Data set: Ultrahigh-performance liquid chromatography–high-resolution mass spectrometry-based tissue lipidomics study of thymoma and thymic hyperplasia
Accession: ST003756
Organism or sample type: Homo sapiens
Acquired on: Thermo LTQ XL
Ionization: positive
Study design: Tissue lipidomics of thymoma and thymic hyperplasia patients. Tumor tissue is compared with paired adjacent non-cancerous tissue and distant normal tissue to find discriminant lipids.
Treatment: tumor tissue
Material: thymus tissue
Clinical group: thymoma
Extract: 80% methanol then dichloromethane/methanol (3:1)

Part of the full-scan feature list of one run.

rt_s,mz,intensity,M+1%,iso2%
50,423.310,1.9e4,-,-
50,264.254,1.8e4,-,-
50,582.294,1.7e4,-,-
50,356.270,1.7e4,-,-
50,562.317,1.7e4,-,-
50,130.086,1.3e4,-,-
50,444.404,1.3e5,17,-
50,597.554,4.2e4,25,-
50,570.354,3.6e4,42,-
50,177.034,3.6e4,-,-
50,230.175,3.6e4,-,-
50,468.366,3.3e4,-,-
50,546.398,3.3e4,-,-
50,528.307,3.3e4,-,-
50,371.363,3.2e4,-,-
50,281.295,1.9e4,-,-
50,468.307,1.7e4,-,-
50,398.289,1.6e4,-,-
50,291.253,1.5e4,-,-
50,429.341,1.5e4,-,-
50,573.303,1.3e4,-,-
51,644.492,3.8e4,50,-
51,576.330,3.6e4,50,-
51,746.559,3.4e4,-,-
51,688.519,3.0e4,-,-
51,478.292,2.6e4,-,-
51,524.297,2.5e4,-,-
51,430.407,1.7e4,-,-
51,530.285,1.7e4,-,-
51,258.243,1.5e4,-,-
51,511.303,1.5e4,-,-
51,465.314,1.4e4,-,-
52,252.233,8.5e4,-,-
52,375.322,7.7e4,-,-
52,502.315,6.4e4,26,34
52,237.092,6.3e4,-,-
52,600.466,5.6e4,52,-
52,702.534,4.1e4,40,-
52,214.180,3.9e4,-,-
52,423.305,3.8e4,-,-
52,502.371,3.6e4,-,-
52,523.244,3.1e4,-,-
52,577.369,2.4e4,-,-
52,569.228,2.0e4,-,-
52,369.348,1.9e4,-,-
52,621.395,1.8e4,-,-
52,790.587,1.5e4,-,-
52,482.324,1.5e4,-,-
52,311.013,1.4e4,-,-
52,342.336,1.3e4,-,-
53,512.415,1.2e5,22,-
53,556.440,9.9e4,22,-
53,188.128,9.7e4,-,-
53,674.461,7.9e4,41,-
53,347.290,6.1e4,-,-
53,302.215,2.6e4,-,-
53,167.013,2.4e4,-,-
53,695.389,2.3e4,-,-
53,392.292,2.2e4,-,-
53,116.143,1.6e4,-,-
53,135.080,1.4e4,-,-
54,429.404,7.6e4,-,-
54,658.508,6.4e4,37,-
54,336.326,5.3e4,20,-
54,242.284,3.7e4,-,-
54,526.409,3.5e4,-,-
54,316.204,2.4e4,-,-
54,386.353,2.3e4,-,-
54,478.328,1.6e4,-,-
54,238.144,1.5e4,-,-
55,534.295,1.3e5,17,-
55,380.337,1.2e5,13,-
55,295.275,1.1e5,14,-
55,614.482,1.1e5,33,-
55,572.369,6.0e4,29,-
55,518.320,4.8e4,20,-
55,530.323,3.8e4,38,-
55,533.344,3.1e4,-,-
55,497.358,2.5e4,-,-
55,654.329,2.2e4,-,-
55,124.086,1.8e4,-,-
55,560.309,1.3e4,-,-
56,547.359,7.8e4,-,-
56,591.385,4.6e4,30,-
56,635.412,4.4e4,-,-
56,228.232,4.1e4,-,-
56,445.291,3.6e4,-,-
56,344.316,2.7e4,-,-
56,507.486,2.5e4,-,-
56,489.317,2.3e4,-,-
56,679.437,1.9e4,-,-
57,336.311,8.7e4,-,-
57,496.326,7.9e4,-,-
57,470.383,7.0e4,26,-
57,312.326,6.0e4,-,-
57,1017.686,5.8e4,42,12
57,414.357,3.0e4,36,-
57,348.287,2.6e4,-,-
57,390.276,2.4e4,-,-
57,949.622,1.9e4,-,-
